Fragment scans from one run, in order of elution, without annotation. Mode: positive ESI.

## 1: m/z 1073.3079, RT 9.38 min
{"mz_array": [281.0490,299.0621,341.0197,355.0720,356.0815,359.0284,360.0230,371.1053,372.1066,373.0977,429.0900,430.0837,431.0861,445.1279],
 "intensity_array": [131,352,216,999,265,325,125,342,328,173,513,336,142,170]}

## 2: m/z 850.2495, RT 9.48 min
{"mz_array": [149.0442,223.0646,281.0523,285.0143,299.0625,355.0699,356.0714,357.0705,359.0296,371.1026,372.1021,373.0953,429.0901,430.0876],
 "intensity_array": [96,208,137,86,253,999,285,184,207,342,119,100,208,96]}

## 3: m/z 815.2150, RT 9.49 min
{"mz_array": [167.0552,221.0848,239.0949,266.9995,281.0480,285.0084,299.0626,326.9612,341.0195,355.0682,356.0706,357.0698,359.0277,415.0340],
 "intensity_array": [201,321,315,184,250,231,426,139,180,999,434,150,244,195]}

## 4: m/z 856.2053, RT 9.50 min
{"mz_array": [223.0659,281.0471,285.0110,299.0681,300.0663,301.0602,355.0708,356.0706,357.0707,358.0698,371.0992,372.0991,431.0876,856.2075],
 "intensity_array": [74,51,51,52,48,64,171,169,220,83,48,49,84,999]}

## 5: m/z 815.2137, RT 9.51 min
{"mz_array": [149.0451,167.0562,221.0860,225.0427,239.0964,281.0519,285.0104,299.0636,341.0174,355.0719,356.0685,357.0673,359.0297,415.0382],
 "intensity_array": [139,137,244,114,237,311,200,461,137,999,375,146,165,130]}

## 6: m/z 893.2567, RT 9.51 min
{"mz_array": [149.0475,207.0341,221.0889,233.1851,239.0935,281.0503,285.0019,299.0652,301.0568,355.0691,357.0658,359.0293,371.1134,429.1005],
 "intensity_array": [235,133,117,125,210,188,124,379,130,999,119,348,128,149]}

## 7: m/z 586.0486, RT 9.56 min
{"mz_array": [166.9453,177.0101,177.1315,206.9776,208.1123,212.9177,220.1283,225.0592,327.0246,347.1552,456.0127,476.0006,546.4545,558.0194],
 "intensity_array": [136,120,243,136,109,150,210,148,137,115,159,160,141,999]}

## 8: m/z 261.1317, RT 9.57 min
{"mz_array": [200.1086,215.8916,232.8695,261.1291],
 "intensity_array": [77,68,69,999]}

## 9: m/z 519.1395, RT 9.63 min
{"mz_array": [147.0645,149.0462,167.0561,221.0851,239.0954,281.0551,282.0531,283.0275,299.0622,300.0689,301.0602,326.9670,344.9744,416.0332],
 "intensity_array": [357,335,177,133,129,830,194,193,999,162,126,283,459,155]}

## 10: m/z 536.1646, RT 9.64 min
{"mz_array": [147.0668,149.0451,167.0551,221.0872,281.0522,282.0517,299.0618,300.0629,301.0606,326.9669,341.0184,344.9771,359.0294,415.0367],
 "intensity_array": [191,281,310,108,866,204,999,291,165,215,95,231,127,185]}

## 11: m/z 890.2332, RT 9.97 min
{"mz_array": [149.0436,221.0846,225.0479,239.0965,281.0528,299.0634,341.0194,342.0226,355.0731,356.0690,359.0301,360.0312,429.0896,430.0966],
 "intensity_array": [257,456,377,460,316,395,458,294,999,556,832,305,587,410]}

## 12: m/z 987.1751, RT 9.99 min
{"mz_array": [201.0959,258.8892,429.1062,621.2092,762.0977,901.9984,929.1412,929.2115,929.2646,930.2082,930.3540,931.2394,932.2553,946.9194],
 "intensity_array": [142,133,221,152,156,129,158,656,202,999,156,409,338,138]}

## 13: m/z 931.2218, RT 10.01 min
{"mz_array": [148.0652,224.0315,269.0018,355.0718,356.0703,357.0789,361.0262,371.1057,431.0956,433.0807,435.0785,599.4911,929.2215,931.2181],
 "intensity_array": [84,100,77,191,75,91,96,166,95,92,87,85,999,848]}

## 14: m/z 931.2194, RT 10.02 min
{"mz_array": [226.0453,281.0424,299.0097,299.0815,300.0602,355.0680,356.0714,356.0976,357.0951,375.0506,427.3703,432.0888,476.9435,929.2224],
 "intensity_array": [169,137,130,128,270,137,165,219,191,125,265,216,143,999]}

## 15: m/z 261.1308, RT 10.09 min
{"mz_array": [123.0835,125.0077,152.0942,164.1058,168.1603,178.1149,184.0974,187.1135,204.8702,211.8811,228.8961,233.8659,261.1327],
 "intensity_array": [33,66,106,52,61,46,86,43,54,77,51,116,999]}

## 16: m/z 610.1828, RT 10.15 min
{"mz_array": [149.0437,221.0847,239.0940,240.0972,266.9981,281.0497,285.0103,299.0622,355.0701,356.0720,357.0671,400.9847,415.0320,418.9969],
 "intensity_array": [128,235,414,103,269,253,272,318,999,255,208,135,102,108]}

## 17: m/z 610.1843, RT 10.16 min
{"mz_array": [149.0459,167.0557,221.0855,239.0948,266.9979,281.0527,285.0105,286.0097,299.0620,355.0697,356.0706,357.0691,400.9859,418.9963],
 "intensity_array": [173,184,292,348,253,223,433,109,341,999,332,178,152,116]}

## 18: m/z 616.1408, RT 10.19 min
{"mz_array": [167.0553,221.0853,239.0962,241.0925,268.9965,283.0527,287.0095,301.0605,355.0695,356.0697,357.0699,358.0645,359.0695,616.1401],
 "intensity_array": [313,345,439,317,332,309,425,393,429,438,727,647,809,999]}

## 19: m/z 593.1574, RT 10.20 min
{"mz_array": [148.0698,149.0494,176.1209,221.0816,269.0273,309.3196,310.3108,310.3563,311.3106,327.3380,346.9719,423.1971,470.1978,532.3766],
 "intensity_array": [87,95,117,96,113,136,999,128,168,302,85,103,100,106]}

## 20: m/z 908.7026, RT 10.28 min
{"mz_array": [137.1364,226.9971,251.1087,263.2379,327.1241,335.1682,337.1646,338.1651,341.1648,430.0742,437.1228,599.5020,601.5134,770.3151],
 "intensity_array": [195,175,147,273,181,340,301,141,133,149,145,999,143,137]}

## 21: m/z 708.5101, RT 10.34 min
{"mz_array": [439.2060,495.2648,495.4308,496.2666,497.2689,550.9933,551.3290,552.3290,553.3248,607.3890,608.3840,663.4501,664.4478,665.4523],
 "intensity_array": [181,725,94,210,113,89,999,292,106,731,351,394,201,90]}

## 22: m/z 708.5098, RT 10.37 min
{"mz_array": [439.2046,495.2670,496.0904,496.2631,497.2629,551.3264,552.3306,553.3328,607.3907,608.3976,609.4100,663.4534,664.4592,705.4766],
 "intensity_array": [371,952,52,235,65,999,273,98,992,336,69,614,225,55]}

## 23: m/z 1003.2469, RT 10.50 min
{"mz_array": [167.0578,225.0604,285.0082,300.0586,303.0524,355.0712,356.0637,357.0660,359.0304,373.1021,430.0762,446.1351,447.1211,1003.2533],
 "intensity_array": [262,231,237,360,231,999,647,277,249,254,219,269,272,803]}

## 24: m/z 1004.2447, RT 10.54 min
{"mz_array": [147.1590,223.0651,300.0617,301.0602,341.0263,355.0656,356.0760,357.0685,363.0169,371.1087,372.0955,373.1006,374.1010,1004.2324],
 "intensity_array": [129,185,107,103,103,339,111,265,134,165,110,109,142,999]}

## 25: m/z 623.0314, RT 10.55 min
{"mz_array": [331.9568,332.9915,353.9460,413.9769,415.9720,416.9595,455.9842,457.9795,475.9940,477.9924,540.0044,541.0111,558.0118,623.0328],
 "intensity_array": [128,71,76,199,212,124,116,79,202,370,762,149,256,999]}

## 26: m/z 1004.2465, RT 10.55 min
{"mz_array": [223.0710,285.0214,331.8500,343.0146,355.0700,357.0623,359.0280,371.0927,391.1036,429.0842,430.0985,432.0941,503.0891,543.0939],
 "intensity_array": [330,400,414,376,999,841,358,437,381,325,465,307,330,400]}

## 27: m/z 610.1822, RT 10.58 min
{"mz_array": [149.0530,164.0227,207.0293,239.0939,241.0878,266.9986,268.0094,285.0024,310.3134,355.0677,356.0729,357.0494,418.9994,544.9818],
 "intensity_array": [310,306,257,291,513,341,253,681,310,999,540,283,345,230]}

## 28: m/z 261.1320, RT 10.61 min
{"mz_array": [147.1246,186.0490,191.1116,196.1171,202.1120,256.8853,259.1238,261.1299],
 "intensity_array": [128,58,74,165,135,132,125,999]}

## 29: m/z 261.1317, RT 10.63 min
{"mz_array": [170.0928,186.1300,207.1594,230.8628,261.1353],
 "intensity_array": [130,163,189,99,999]}

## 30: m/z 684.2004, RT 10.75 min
{"mz_array": [221.0885,225.0450,239.0956,299.0597,341.0189,342.0185,355.0667,359.0270,360.0273,361.0347,400.9896,429.0858,430.0880,681.2798],
 "intensity_array": [373,325,431,530,835,299,540,999,519,308,356,485,330,360]}

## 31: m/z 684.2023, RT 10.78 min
{"mz_array": [149.0459,167.0554,221.0844,225.0444,239.0954,267.0014,299.0594,341.0184,342.0195,355.0685,359.0271,360.0288,400.9880,429.0876],
 "intensity_array": [347,423,430,517,629,308,374,766,331,873,999,306,351,658]}

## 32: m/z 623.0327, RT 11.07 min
{"mz_array": [331.9578,349.9671,351.9635,353.9586,393.9678,395.9691,413.9731,455.9815,475.9948,477.9877,494.0065,540.0071,558.0219,623.0294],
 "intensity_array": [127,121,161,101,286,120,254,241,118,507,107,999,578,863]}

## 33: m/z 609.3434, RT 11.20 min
{"mz_array": [148.0657,189.9872,222.9719,279.1641,319.0289,326.9674,355.0753,364.9875,365.9930,408.9471,419.1929,507.9990,607.3088,609.3378],
 "intensity_array": [130,203,138,193,195,104,160,134,92,211,177,166,128,999]}

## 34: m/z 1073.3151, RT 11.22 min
{"mz_array": [149.0483,239.0948,301.0496,355.0691,356.0742,357.0533,359.0266,371.1022,372.1001,373.0912,429.0743,430.0966,445.1288,504.1174],
 "intensity_array": [158,216,208,999,242,164,202,537,199,175,361,318,267,177]}

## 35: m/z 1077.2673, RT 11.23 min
{"mz_array": [267.9993,282.0558,285.0104,301.0659,355.0772,356.0728,357.0719,358.0742,361.0294,376.0867,429.0904,431.0829,432.0879,1077.2603],
 "intensity_array": [117,128,126,90,460,251,230,126,92,95,350,139,134,999]}

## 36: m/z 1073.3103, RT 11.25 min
{"mz_array": [225.0612,281.0551,299.0640,341.0225,355.0703,356.0707,360.0318,371.1033,372.1051,374.0769,429.0933,430.0981,432.0840,445.1192],
 "intensity_array": [157,142,161,181,999,484,152,479,171,163,284,222,143,279]}

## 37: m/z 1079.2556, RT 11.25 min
{"mz_array": [175.1373,281.0658,288.1029,332.9550,355.0645,357.0636,373.1072,415.1588,433.1028,450.7919,465.0103,470.9525,1077.2588,1079.2589],
 "intensity_array": [220,212,193,185,198,367,281,187,278,195,201,190,999,407]}

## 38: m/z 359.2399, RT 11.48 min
{"mz_array": [301.1991,313.1920,359.2368],
 "intensity_array": [48,101,999]}

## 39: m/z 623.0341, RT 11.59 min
{"mz_array": [227.9226,333.9492,351.9565,353.9681,393.9720,413.9762,415.9680,455.9839,475.9879,477.9873,540.0135,541.0037,558.0157,623.0363],
 "intensity_array": [98,173,146,104,213,105,140,148,269,307,910,101,310,999]}

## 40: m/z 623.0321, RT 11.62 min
{"mz_array": [291.9375,351.9695,393.9704,413.9780,455.9865,457.9794,476.1767,477.9786,540.0027,540.9984,541.0272,558.0182,560.0228,623.0283],
 "intensity_array": [136,87,223,223,132,104,115,361,871,100,80,266,86,999]}

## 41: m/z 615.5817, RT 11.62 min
{"mz_array": [283.1314,301.0218,310.3319,326.9543,335.3453,403.9787,547.2946,568.3766,572.3479,575.0396,615.5795],
 "intensity_array": [161,163,127,76,82,165,66,125,86,123,999]}

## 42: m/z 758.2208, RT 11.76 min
{"mz_array": [147.0648,149.0425,167.0562,239.0972,281.0492,299.0620,301.0569,326.9694,341.0162,355.0680,359.0295,360.0256,415.0493,429.0933],
 "intensity_array": [330,295,664,385,999,905,296,312,628,397,832,329,374,714]}

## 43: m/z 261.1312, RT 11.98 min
{"mz_array": [119.0536,147.9862,159.9597,186.0539,202.1311,210.8954,211.8856,230.8719,242.1897,246.0962,261.1333],
 "intensity_array": [68,60,94,104,49,60,84,70,84,91,999]}

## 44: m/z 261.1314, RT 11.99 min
{"mz_array": [106.0713,125.1070,136.0908,136.1136,138.0950,148.0618,160.1344,176.1207,186.0505,203.1377,210.8902,261.1296],
 "intensity_array": [78,68,72,51,84,60,108,73,91,80,50,999]}

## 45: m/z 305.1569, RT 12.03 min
{"mz_array": [116.9873,176.0843,196.0746,303.1425,303.1795,305.1570],
 "intensity_array": [115,103,42,73,82,999]}

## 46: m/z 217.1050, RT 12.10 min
{"mz_array": [106.0650,159.0968,162.0948,172.0998,176.1174,202.1140,215.1343,217.1062],
 "intensity_array": [73,100,69,71,33,51,75,999]}

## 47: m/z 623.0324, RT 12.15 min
{"mz_array": [125.9945,245.9367,289.9430,290.9297,351.9643,393.9716,413.9885,415.9794,455.9904,475.9909,477.9933,540.0066,558.0197,623.0336],
 "intensity_array": [67,80,84,76,87,203,73,142,122,200,251,906,280,999]}

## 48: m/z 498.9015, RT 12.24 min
{"mz_array": [158.9660,160.0369,160.9700,226.9503,228.9468,243.9444,252.8692,268.7822,296.0650,298.9988,355.0498,406.8431,439.8451,442.2114],
 "intensity_array": [999,93,62,696,90,63,64,41,110,168,79,99,98,47]}

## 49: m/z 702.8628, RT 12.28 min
{"mz_array": [105.0679,226.9535,229.0128,265.8959,294.9371,352.9018,362.8480,362.9378,366.9093,430.9172,463.7673,546.7505,666.6318,670.3464],
 "intensity_array": [123,999,105,148,166,115,134,244,104,235,100,140,138,120]}

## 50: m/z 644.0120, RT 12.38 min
{"mz_array": [102.0668,133.9491,249.0537,268.8724,365.1367,374.7009,381.0497,398.7668,401.2139,453.5475,456.7726,458.7223,506.0677,644.0172],
 "intensity_array": [162,155,112,117,120,125,115,175,131,157,203,138,112,999]}

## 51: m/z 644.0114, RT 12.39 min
{"mz_array": [103.0406,117.9759,123.0418,194.9465,205.8712,211.0212,233.0675,259.8878,386.8182,444.8802,474.4759,492.1883,498.9210,644.0099],
 "intensity_array": [90,74,116,94,103,99,69,74,77,80,117,89,94,999]}

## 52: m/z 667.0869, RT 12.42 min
{"mz_array": [540.0038,622.0287,623.0348],
 "intensity_array": [109,999,132]}

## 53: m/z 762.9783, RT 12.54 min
{"mz_array": [299.0946,455.9964,476.0169,540.0062,602.0203,603.0137,622.0128,675.9460,677.9670,678.9531,695.9764,721.9531,722.9663,739.9710],
 "intensity_array": [88,165,114,209,631,88,88,134,999,180,620,982,134,429]}

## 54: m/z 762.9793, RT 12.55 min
{"mz_array": [214.9183,393.9693,540.0063,584.0203,602.0268,675.9592,677.9623,678.9659,693.9783,695.9737,721.9476,722.9408,739.9709,740.9550],
 "intensity_array": [70,67,156,57,241,108,999,199,130,478,506,103,292,101]}

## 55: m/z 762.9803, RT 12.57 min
{"mz_array": [519.9941,540.0236,541.0046,602.0209,603.0323,614.0107,622.0303,675.9656,677.9673,678.9761,695.9749,721.9551,739.9788,740.9760],
 "intensity_array": [69,98,68,204,78,73,83,87,999,205,431,636,322,99]}

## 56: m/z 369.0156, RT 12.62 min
{"mz_array": [148.9897,174.9050,203.8851,210.9094,222.9016,250.9459,256.8515,266.8889,282.3376,298.9679,302.8213,309.9807,336.0100,361.2416],
 "intensity_array": [999,595,737,588,567,609,631,559,652,659,701,808,694,687]}

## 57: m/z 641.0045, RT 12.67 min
{"mz_array": [230.8893,278.9851,318.7945,320.9933,386.7714,433.7177,450.2826,473.2669,505.7183,512.6895,533.3114,553.6966,601.0505,602.0237],
 "intensity_array": [242,236,254,198,254,195,320,160,220,198,157,154,182,999]}

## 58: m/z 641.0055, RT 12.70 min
{"mz_array": [202.8966,274.9425,318.7855,330.9402,360.7507,413.8098,441.2733,457.6944,496.7354,562.0009,573.7342,583.6808,602.0264,604.0277],
 "intensity_array": [236,309,366,356,214,312,372,217,284,268,227,217,999,224]}

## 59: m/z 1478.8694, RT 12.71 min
{"mz_array": [250.9419,622.0245,711.9235,721.9744,722.9484,739.9586,802.1711,820.2773,857.8440,875.8535,882.5048,886.9523,946.5009,1151.1652],
 "intensity_array": [130,283,119,426,212,999,146,129,134,187,220,175,119,117]}

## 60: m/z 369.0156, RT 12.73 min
{"mz_array": [97.1069,224.8101,234.1283,236.8955,265.8745,267.9017,270.9733,276.9948,290.9855,300.9836,304.8670,310.9784,329.9530,349.9577],
 "intensity_array": [999,586,561,567,496,522,644,477,477,580,619,496,619,503]}

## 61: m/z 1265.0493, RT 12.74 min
{"mz_array": [544.6263,580.6247,622.0345,622.0708,630.7128,644.0140,644.1462,645.0214,685.7037,707.9838,729.4667,729.9799,1083.3834,1093.0232],
 "intensity_array": [80,76,166,118,146,999,155,437,81,85,107,83,77,74]}

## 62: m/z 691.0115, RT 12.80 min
{"mz_array": [477.9974,540.0098,582.0165,602.0193,603.0596,622.0356,638.9915,639.9971,647.9850,648.9887,649.4875,649.9892,658.0136,667.0048],
 "intensity_array": [189,451,379,999,105,93,133,146,143,643,212,168,97,245]}

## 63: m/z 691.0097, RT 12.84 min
{"mz_array": [455.9802,475.9903,540.0074,542.0189,562.0070,582.0107,583.0186,602.0234,628.9882,638.9803,648.9949,649.4892,649.9952,675.9494],
 "intensity_array": [114,84,622,91,126,161,102,999,131,236,170,129,201,113]}

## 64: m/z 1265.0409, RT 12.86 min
{"mz_array": [180.0896,441.3327,622.0270,622.1416,624.6454,628.5726,644.0139,645.0167,674.9261,705.9326,885.5584,1079.2351,1080.3510,1125.7074],
 "intensity_array": [142,104,430,120,145,163,999,176,113,120,122,115,135,126]}

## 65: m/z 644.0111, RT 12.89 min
{"mz_array": [186.9628,218.9085,290.9177,406.3275,538.0088,562.0176,579.0159,602.0228,603.0345,604.0377,620.1504,631.1399,642.0092,644.0171],
 "intensity_array": [120,169,111,125,141,122,113,645,139,145,110,120,123,999]}

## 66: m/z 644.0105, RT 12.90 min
{"mz_array": [298.9881,412.9685,416.0018,432.7538,493.6036,522.0007,541.9997,564.7180,602.0182,603.0289,622.0223,637.9713,640.3080,644.0052],
 "intensity_array": [130,113,128,119,127,136,124,146,390,219,157,184,117,999]}

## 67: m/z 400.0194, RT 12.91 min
{"mz_array": [115.9603,133.9704,168.9793,229.9252,269.9356,271.9358,277.9705,295.9803,296.9702,298.9712,331.9524,373.9695,393.9648,397.9654],
 "intensity_array": [999,392,94,152,222,118,112,117,127,95,140,101,102,102]}

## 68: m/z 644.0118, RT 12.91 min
{"mz_array": [126.0023,307.8566,311.9464,371.9659,420.7229,537.1105,538.0140,539.0126,600.9639,601.9595,602.0244,603.0283,604.0257,644.0091],
 "intensity_array": [125,118,128,122,130,98,143,120,96,130,540,183,99,999]}

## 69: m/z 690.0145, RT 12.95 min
{"mz_array": [250.0031,455.9871,457.9784,477.9913,520.0012,540.0115,541.0145,582.0143,602.0218,603.0420,629.0005,638.9799,648.9863,675.9474],
 "intensity_array": [94,152,176,195,167,623,118,239,999,202,107,122,234,181]}

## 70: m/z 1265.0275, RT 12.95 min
{"mz_array": [266.9123,360.8398,448.8401,540.6177,622.0267,644.0129,644.9875,645.0562,720.9683,805.2123,906.9456,971.4398,1013.7521,1168.0299],
 "intensity_array": [124,153,142,102,145,999,114,99,114,161,106,161,83,102]}

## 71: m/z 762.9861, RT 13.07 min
{"mz_array": [354.9620,483.7767,540.0312,541.0131,602.0167,603.0240,677.9731,678.9653,695.9799,696.9558,705.9873,719.9661,721.9575,739.9648],
 "intensity_array": [86,95,119,105,408,111,999,96,579,120,167,101,392,185]}

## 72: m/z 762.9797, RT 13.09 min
{"mz_array": [100.0002,520.0073,540.0205,564.0242,602.0181,602.0459,603.0236,675.9764,677.9679,678.9727,695.9802,696.9813,721.9494,739.9669],
 "intensity_array": [180,189,191,225,448,535,185,192,901,287,461,400,999,414]}

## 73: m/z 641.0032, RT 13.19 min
{"mz_array": [213.9308,240.2450,260.0728,298.8715,342.9817,443.7367,475.9903,562.0347,582.6569,583.0288,602.0286,603.0131,603.0531,604.9822],
 "intensity_array": [179,148,135,146,148,148,119,170,186,130,999,95,122,137]}

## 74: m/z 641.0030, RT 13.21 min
{"mz_array": [133.9941,170.9600,359.7157,383.9961,423.7399,479.9973,518.0157,550.7075,582.0050,602.0414,603.1164,621.9532,637.9838,640.9997],
 "intensity_array": [111,80,66,81,108,94,106,64,202,999,80,70,67,326]}

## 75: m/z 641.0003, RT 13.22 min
{"mz_array": [290.9013,300.8734,300.9742,478.9705,539.1532,541.0054,557.7464,568.7457,579.3873,582.0280,602.0281,603.0278,622.0136,641.0024],
 "intensity_array": [183,130,160,131,130,138,112,92,94,279,999,275,167,303]}

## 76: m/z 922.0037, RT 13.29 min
{"mz_array": [229.9201,256.8778,458.8009,477.9961,486.9055,500.8384,624.6606,632.8275,659.0197,680.9883,698.6463,731.9496,764.3829,922.0075],
 "intensity_array": [140,117,110,146,141,117,123,131,106,123,154,112,110,999]}

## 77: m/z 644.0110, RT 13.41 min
{"mz_array": [175.0320,393.9654,415.9609,455.9983,471.6508,518.0187,522.0154,539.9952,562.0024,579.9465,582.0016,602.0239,603.0237,644.0016],
 "intensity_array": [107,153,120,123,110,142,133,152,140,120,148,701,114,999]}

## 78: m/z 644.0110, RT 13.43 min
{"mz_array": [100.0010,186.9699,233.0792,292.8952,349.9592,415.9957,455.9987,478.0162,520.0179,583.0234,602.0229,603.0227,604.0530,644.0129],
 "intensity_array": [114,105,140,144,116,99,113,113,136,124,999,181,120,946]}

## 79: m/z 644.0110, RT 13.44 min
{"mz_array": [122.9904,290.0139,318.9875,393.0265,542.0315,562.0153,600.0354,601.9789,602.0223,615.9528,619.9974,637.9469,639.9625,644.0060],
 "intensity_array": [106,104,106,125,118,159,165,156,782,129,102,102,138,999]}

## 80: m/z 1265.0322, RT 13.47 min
{"mz_array": [430.7009,479.6890,542.7004,622.0351,623.0369,623.9440,624.6080,625.6298,644.0121,645.0307,731.9214,852.3579,852.4606,927.5887],
 "intensity_array": [176,107,122,73,80,96,93,143,999,145,81,135,81,101]}

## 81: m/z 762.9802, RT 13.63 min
{"mz_array": [140.0645,141.0733,540.0031,580.6965,582.0320,602.0302,622.0400,675.9683,677.9633,678.9682,695.9692,705.9916,721.9511,739.9617],
 "intensity_array": [188,165,157,163,237,527,254,305,999,173,751,319,569,328]}

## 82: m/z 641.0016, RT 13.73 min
{"mz_array": [158.9770,249.0105,415.9582,426.8738,435.9671,456.7495,582.0084,597.0686,602.0269,602.0876,603.0275,631.0011,637.9492,641.0037],
 "intensity_array": [151,63,65,76,68,77,86,83,999,76,193,79,75,236]}

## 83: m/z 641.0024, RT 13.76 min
{"mz_array": [175.0321,274.9248,309.9937,351.9560,561.1221,562.0226,563.8091,565.8151,582.0365,592.7894,599.8539,602.0341,603.0082,640.9942],
 "intensity_array": [161,206,184,213,140,156,145,150,294,161,150,788,333,999]}

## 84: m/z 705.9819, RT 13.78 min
{"mz_array": [217.8964,297.1284,456.9879,485.1830,513.9286,562.0107,582.0146,602.0188,603.0323,622.0405,644.0081,645.0081,670.9909,705.9860],
 "intensity_array": [131,153,158,115,139,201,129,999,148,263,645,145,159,763]}

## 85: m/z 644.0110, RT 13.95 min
{"mz_array": [123.9932,191.9639,311.9532,346.0201,393.9722,399.1985,492.7451,508.2065,572.4621,582.0095,602.0276,603.0208,641.0048,644.0118],
 "intensity_array": [98,218,92,123,121,99,96,116,324,174,830,94,121,999]}

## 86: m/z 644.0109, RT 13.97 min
{"mz_array": [175.0059,329.9715,352.9507,373.9736,455.9910,489.7709,502.9963,510.8290,511.8723,551.9670,562.0089,602.0201,639.9565,644.0102],
 "intensity_array": [175,131,126,107,176,123,105,202,121,161,126,512,150,999]}

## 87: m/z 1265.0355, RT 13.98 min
{"mz_array": [126.0255,379.8147,490.7595,554.6401,556.6581,581.2226,643.9392,644.0112,645.0161,645.1693,646.0192,824.7778,944.7814,1159.3389],
 "intensity_array": [106,87,89,86,62,58,75,999,298,60,82,62,82,57]}

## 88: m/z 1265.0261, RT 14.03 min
{"mz_array": [226.9547,509.5806,593.6943,603.5916,614.7984,643.1245,644.0119,645.0025,645.0211,648.6664,648.7144,705.9987,969.4500,1178.3673],
 "intensity_array": [110,56,52,56,110,84,999,186,192,48,65,65,47,63]}

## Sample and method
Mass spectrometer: maXis
Study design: Fungus gardens of the ant Trachymyrmex septentrionalis were extracted and profiled by LC-MS/MS for metabolomics. Samples are numbered fungus garden extracts with no explicit treatment groups, alongside methanol blanks and standard mixes.
Run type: blank
Method: C18 UHPLC, maXis Q-TOF ESI
Project: 20180213 NSF FGA metadata MassIVE
MassIVE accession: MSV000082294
